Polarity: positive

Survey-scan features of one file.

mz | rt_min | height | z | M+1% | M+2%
758.222 | 4.20 | 2.2e1 | - | - | -
102.097 | 4.20 | 2.1e1 | - | - | -
373.262 | 4.21 | 1.8e1 | - | - | -
581.157 | 4.21 | 1.7e1 | - | - | -
611.181 | 4.23 | 6.1e1 | - | - | -
141.963 | 4.23 | 6.0e1 | - | - | -
610.277 | 4.23 | 3.5e1 | - | - | -
128.954 | 4.23 | 3.1e1 | - | - | -
158.970 | 4.25 | 5.5e1 | - | - | -
235.558 | 4.25 | 4.7e1 | - | - | -
450.121 | 4.26 | 1.3e1 | - | - | -
595.413 | 4.29 | 4.3e1 | - | - | -
1212.299 | 4.29 | 2.3e1 | - | - | -
619.141 | 4.29 | 2.1e1 | - | - | -
647.080 | 4.29 | 1.4e1 | - | - | -
1837.388 | 4.30 | 4.7e1 | 1 | 92 | -
1211.316 | 4.30 | 4.6e1 | - | - | -
1227.276 | 4.30 | 2.3e1 | - | - | -
627.152 | 4.30 | 1.3e1 | - | - | -
346.245 | 4.30 | 1.7e1 | - | - | -
450.213 | 4.30 | 1.7e1 | - | - | -
633.134 | 4.31 | 4.1e1 | - | - | -
788.274 | 4.31 | 9.1e0 | - | - | -
279.177 | 4.32 | 5.0e1 | - | - | -
577.173 | 4.32 | 4.7e1 | - | - | -
158.964 | 4.33 | 4.1e1 | - | - | -
111.023 | 4.33 | 2.3e1 | - | - | -
110.021 | 4.33 | 1.2e1 | - | - | -
201.013 | 4.33 | 1.2e1 | - | - | -
141.966 | 4.34 | 6.0e1 | - | - | -
155.004 | 4.35 | 2.6e1 | - | - | -
130.974 | 4.36 | 2.5e1 | - | - | -
609.981 | 4.36 | 1.4e1 | - | - | -
105.036 | 4.37 | 4.3e1 | - | - | -
814.145 | 4.38 | 1.3e1 | - | - | -
623.132 | 4.41 | 4.1e1 | - | - | -
628.789 | 4.41 | 4.0e1 | - | - | -
143.111 | 4.41 | 2.7e1 | - | - | -
320.088 | 4.41 | 2.0e1 | - | - | -
1000.244 | 4.41 | 1.5e1 | - | - | -
